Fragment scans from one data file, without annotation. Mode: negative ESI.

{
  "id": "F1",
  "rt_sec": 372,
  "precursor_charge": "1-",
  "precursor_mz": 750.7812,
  "mz_array": [456.8455, 420.8249, 96.9696, 194.9467, 438.8361, 318.8766, 216.9280, 176.9356, 164.1113, 706.6819, 431.7760, 78.9584, 266.7814, 355.7702, 190.9561, 624.3148, 256.1562, 55.9266, 55.9536],
  "intensity_array": [1000, 501, 423, 405, 385, 212, 180, 178, 105, 104, 103, 99, 94, 93, 91, 91, 85, 80, 76]
}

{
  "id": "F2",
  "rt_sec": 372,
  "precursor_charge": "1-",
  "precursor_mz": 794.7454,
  "mz_array": [526.7430, 544.7510, 562.7737, 305.2484, 541.5778, 137.8561, 279.2351, 61.8931, 55.9409],
  "intensity_array": [1000, 824, 711, 558, 520, 519, 506, 444, 392]
}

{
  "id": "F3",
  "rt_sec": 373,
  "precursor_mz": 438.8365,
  "mz_array": [96.9696, 300.8667, 78.9587, 256.2889, 99.8702, 226.9503, 272.9512, 160.8003],
  "intensity_array": [1000, 279, 175, 169, 153, 153, 150, 141]
}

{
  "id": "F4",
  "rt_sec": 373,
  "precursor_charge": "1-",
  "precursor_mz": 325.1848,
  "mz_array": [325.1847, 183.0117, 136.9534, 99.0928, 258.8535, 141.1397, 116.1285],
  "intensity_array": [1000, 14, 10, 8, 8, 7, 7]
}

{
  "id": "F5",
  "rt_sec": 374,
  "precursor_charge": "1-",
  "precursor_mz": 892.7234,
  "mz_array": [544.7555, 813.4305, 590.0670, 183.1103, 636.3554, 260.0572, 175.0671, 367.9963, 518.4684, 394.0352],
  "intensity_array": [1000, 810, 795, 784, 783, 750, 742, 722, 712, 704]
}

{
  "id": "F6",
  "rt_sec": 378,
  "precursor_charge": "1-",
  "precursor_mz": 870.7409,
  "mz_array": [576.8046, 478.8242, 460.8195, 96.9696, 865.4077, 249.1960, 544.2665, 196.0521, 62.9233],
  "intensity_array": [1000, 863, 708, 663, 474, 463, 456, 400, 328]
}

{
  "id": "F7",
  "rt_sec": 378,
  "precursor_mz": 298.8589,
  "mz_array": [184.0212, 119.8815, 233.2901, 77.8724, 64.0090, 65.0405],
  "intensity_array": [1000, 997, 975, 891, 887, 885]
}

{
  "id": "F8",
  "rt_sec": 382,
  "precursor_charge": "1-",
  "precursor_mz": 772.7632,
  "mz_array": [442.8081, 478.8286, 424.7945, 460.8191, 96.9697, 558.8051, 96.8686, 280.2371, 518.9425, 78.9589, 147.9348],
  "intensity_array": [1000, 508, 488, 463, 434, 246, 245, 239, 237, 222, 206]
}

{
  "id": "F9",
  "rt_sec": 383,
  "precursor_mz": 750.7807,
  "mz_array": [456.8480, 420.8273, 96.9695, 194.9467, 438.8344, 176.9363, 402.8165, 300.8651, 184.9079, 318.8779, 66.9995],
  "intensity_array": [1000, 510, 336, 322, 183, 135, 124, 103, 92, 88, 72]
}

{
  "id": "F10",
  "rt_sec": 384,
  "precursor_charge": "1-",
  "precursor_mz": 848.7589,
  "mz_array": [456.8452, 194.9466, 96.9698, 495.2484, 455.9603, 581.4312, 218.7685, 149.1603, 60.0737, 77.0044],
  "intensity_array": [1000, 326, 281, 230, 208, 208, 196, 193, 169, 168]
}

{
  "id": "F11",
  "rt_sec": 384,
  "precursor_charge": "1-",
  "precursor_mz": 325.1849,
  "mz_array": [325.1845, 91.3174, 76.0046, 255.8731],
  "intensity_array": [1000, 18, 8, 8]
}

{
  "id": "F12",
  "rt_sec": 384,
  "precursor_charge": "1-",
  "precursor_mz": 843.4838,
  "mz_array": [281.2489, 253.2178, 96.9600, 745.5061, 347.8686, 205.2388, 371.0114, 433.8318, 96.9689],
  "intensity_array": [1000, 903, 432, 421, 87, 84, 77, 74, 62]
}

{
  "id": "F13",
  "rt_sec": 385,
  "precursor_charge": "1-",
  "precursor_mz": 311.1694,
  "mz_array": [311.1689, 183.0121],
  "intensity_array": [1000, 18]
}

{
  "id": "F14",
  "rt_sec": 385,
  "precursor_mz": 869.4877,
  "mz_array": [96.9696, 78.9586, 176.9362, 771.5121, 659.5214, 801.2324, 821.5671, 529.6475, 366.4416, 596.6343],
  "intensity_array": [1000, 235, 128, 115, 43, 38, 38, 37, 36, 31]
}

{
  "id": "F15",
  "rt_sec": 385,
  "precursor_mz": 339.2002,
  "mz_array": [339.2000, 95.9336, 96.9698, 91.9245, 59.0266],
  "intensity_array": [1000, 24, 22, 22, 20]
}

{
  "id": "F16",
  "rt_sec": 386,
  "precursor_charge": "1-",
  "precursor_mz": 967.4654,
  "mz_array": [96.9696, 771.5093, 78.9586, 194.9467, 659.5133, 176.9364, 715.3779, 890.2220, 682.9748, 425.7106, 231.0277, 75.0997],
  "intensity_array": [1000, 482, 245, 174, 160, 68, 55, 46, 44, 44, 42, 38]
}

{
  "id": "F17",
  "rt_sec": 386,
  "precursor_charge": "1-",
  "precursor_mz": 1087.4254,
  "mz_array": [216.9288, 198.9182, 96.9696, 314.9058, 78.9588, 194.9483, 412.1117, 176.9363, 322.2346, 193.9863, 604.5079, 494.9667, 286.8695, 419.4088, 98.1044, 382.8007],
  "intensity_array": [1000, 546, 282, 155, 150, 55, 41, 40, 38, 37, 36, 35, 34, 34, 33, 32]
}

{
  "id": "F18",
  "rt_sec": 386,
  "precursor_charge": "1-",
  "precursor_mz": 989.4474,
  "mz_array": [216.9284, 198.9181, 96.9697, 78.9587, 176.9369, 595.2686, 541.6169, 232.0685],
  "intensity_array": [1000, 808, 469, 202, 49, 43, 40, 36]
}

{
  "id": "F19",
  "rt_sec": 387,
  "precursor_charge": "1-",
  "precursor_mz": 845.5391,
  "mz_array": [307.2645, 327.2326, 358.7934, 179.0639, 75.0280, 117.8678],
  "intensity_array": [1000, 478, 85, 81, 81, 78]
}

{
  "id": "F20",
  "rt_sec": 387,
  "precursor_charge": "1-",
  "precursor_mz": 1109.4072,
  "mz_array": [318.8772, 300.8653, 336.8869, 216.9281, 1093.3109, 517.3502, 96.9697, 202.9991, 547.8004, 494.7050, 119.8556],
  "intensity_array": [1000, 633, 590, 242, 123, 111, 106, 105, 104, 99, 93]
}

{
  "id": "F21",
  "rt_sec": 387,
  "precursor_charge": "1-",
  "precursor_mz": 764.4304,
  "mz_array": [303.2333, 666.4528, 380.2211, 96.9694, 421.2000, 258.8291],
  "intensity_array": [1000, 252, 127, 65, 62, 58]
}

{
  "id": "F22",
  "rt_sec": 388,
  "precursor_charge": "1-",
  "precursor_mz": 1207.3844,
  "mz_array": [318.8778, 300.8659, 336.8876, 216.9280, 595.4636, 964.6597, 451.1237, 586.9396],
  "intensity_array": [1000, 944, 631, 234, 168, 167, 149, 147]
}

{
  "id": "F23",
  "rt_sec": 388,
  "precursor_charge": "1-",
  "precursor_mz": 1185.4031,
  "mz_array": [216.9286, 198.9179, 96.9695, 176.9349, 1068.5946, 192.2133],
  "intensity_array": [1000, 471, 230, 150, 144, 132]
}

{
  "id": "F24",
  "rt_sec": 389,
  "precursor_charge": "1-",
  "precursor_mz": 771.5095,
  "mz_array": [96.9696, 78.9588, 659.5162, 279.2336],
  "intensity_array": [1000, 266, 59, 33]
}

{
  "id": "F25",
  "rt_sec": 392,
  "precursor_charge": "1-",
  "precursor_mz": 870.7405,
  "mz_array": [96.9698, 194.9463, 576.8036, 609.9628, 519.8269, 542.0812, 295.2858, 289.3115, 136.0983],
  "intensity_array": [1000, 298, 213, 206, 204, 202, 192, 192, 167]
}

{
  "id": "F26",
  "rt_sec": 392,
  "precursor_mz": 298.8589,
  "mz_array": [91.3247, 128.6456, 56.4283, 116.1110, 53.3144],
  "intensity_array": [1000, 285, 262, 256, 216]
}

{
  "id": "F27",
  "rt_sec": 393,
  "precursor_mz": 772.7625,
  "mz_array": [253.2172, 279.2329, 281.2484, 282.2532, 308.2680, 280.2365, 478.8277, 307.2642, 96.9696, 460.8165, 442.8068, 254.2213, 424.7957, 727.3684, 255.2285, 229.8250, 88.9465, 57.9689],
  "intensity_array": [1000, 768, 704, 615, 608, 585, 521, 503, 434, 433, 365, 228, 146, 117, 108, 89, 88, 85]
}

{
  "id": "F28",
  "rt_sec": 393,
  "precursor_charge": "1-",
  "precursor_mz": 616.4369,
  "mz_array": [253.2174, 616.4328, 253.1925, 96.9696, 144.8154, 74.8832],
  "intensity_array": [1000, 74, 72, 52, 37, 33]
}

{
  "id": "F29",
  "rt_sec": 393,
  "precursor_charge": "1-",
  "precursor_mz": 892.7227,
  "mz_array": [96.9696, 544.7526, 598.7952, 62.9225, 423.4033, 652.5557, 527.1342, 111.0696, 62.0425],
  "intensity_array": [1000, 859, 849, 792, 770, 718, 672, 657, 522]
}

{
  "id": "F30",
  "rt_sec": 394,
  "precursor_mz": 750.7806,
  "mz_array": [456.8478, 438.8354, 420.8239, 194.9466, 96.9697, 176.9364, 216.9288, 740.6127, 318.8763, 314.0098, 282.3175, 86.0410, 290.1453],
  "intensity_array": [1000, 396, 371, 359, 286, 126, 118, 103, 99, 97, 93, 86, 83]
}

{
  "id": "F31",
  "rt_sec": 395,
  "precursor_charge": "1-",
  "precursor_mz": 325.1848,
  "mz_array": [325.1845, 183.0124, 273.7513, 296.8910, 77.0777],
  "intensity_array": [1000, 15, 10, 9, 7]
}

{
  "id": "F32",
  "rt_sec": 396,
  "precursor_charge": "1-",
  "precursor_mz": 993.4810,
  "mz_array": [96.9697, 797.5208, 78.9588, 685.5307, 176.9361, 194.9468, 677.2501, 465.0945, 183.9335, 484.7809],
  "intensity_array": [1000, 402, 373, 182, 174, 93, 50, 48, 44, 43]
}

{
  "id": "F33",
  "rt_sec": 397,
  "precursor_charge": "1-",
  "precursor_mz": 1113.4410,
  "mz_array": [216.9285, 198.9180, 96.9697, 78.9588, 314.9042, 176.9361, 764.9599, 182.2143, 1096.5492, 125.0783, 1025.5806, 140.8145],
  "intensity_array": [1000, 532, 330, 170, 133, 75, 44, 43, 43, 42, 39, 36]
}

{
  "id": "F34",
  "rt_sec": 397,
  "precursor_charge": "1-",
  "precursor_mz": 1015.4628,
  "mz_array": [216.9286, 198.9181, 96.9698, 78.9587, 744.3405, 898.3926, 314.9079, 271.0357, 698.5076, 405.9782, 204.0424, 126.9340, 442.4364],
  "intensity_array": [1000, 732, 465, 233, 55, 48, 47, 46, 44, 43, 40, 38, 38]
}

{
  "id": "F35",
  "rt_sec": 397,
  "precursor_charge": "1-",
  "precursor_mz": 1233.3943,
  "mz_array": [318.8769, 336.8881, 300.8674, 216.9281, 96.9697, 356.6877, 1108.1337, 1142.2512, 412.7495, 553.3678, 108.9270],
  "intensity_array": [1000, 676, 555, 436, 117, 96, 93, 91, 84, 82, 69]
}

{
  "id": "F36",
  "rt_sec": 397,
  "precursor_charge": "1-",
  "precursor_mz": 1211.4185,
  "mz_array": [216.9289, 198.9177, 96.9698, 314.9035, 810.9974, 503.5894, 464.0144, 800.3295, 640.9583, 353.1433, 300.8694, 291.1555, 397.1172, 90.0508],
  "intensity_array": [1000, 421, 165, 129, 115, 109, 106, 105, 98, 96, 93, 93, 91, 85]
}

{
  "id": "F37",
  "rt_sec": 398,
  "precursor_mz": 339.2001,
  "mz_array": [339.2000, 216.7758, 172.0665, 150.1512],
  "intensity_array": [1000, 26, 25, 23]
}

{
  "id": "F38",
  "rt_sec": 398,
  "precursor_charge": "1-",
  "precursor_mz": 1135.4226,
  "mz_array": [300.8660, 318.8784, 336.8876, 216.9292, 96.9697, 78.9588, 719.9565, 120.9202, 152.0467, 145.9937],
  "intensity_array": [1000, 896, 659, 273, 186, 144, 133, 126, 122, 117]
}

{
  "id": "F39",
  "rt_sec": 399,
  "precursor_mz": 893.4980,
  "mz_array": [281.2497, 303.2358, 96.9601, 795.5261, 279.2329, 305.2477, 215.2113],
  "intensity_array": [1000, 661, 586, 196, 159, 132, 95]
}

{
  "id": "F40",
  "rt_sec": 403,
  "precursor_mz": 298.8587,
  "mz_array": [238.2552, 210.1599],
  "intensity_array": [1000, 878]
}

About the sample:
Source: Homo sapiens
Instrument: Thermo Q Exactive Orbitrap
Strain: LNCaP AI
Method: negative polarity, reversed-phase C18
Extract: butanol-methanol (1:1)
Material: LNCaP AI cells
Sample: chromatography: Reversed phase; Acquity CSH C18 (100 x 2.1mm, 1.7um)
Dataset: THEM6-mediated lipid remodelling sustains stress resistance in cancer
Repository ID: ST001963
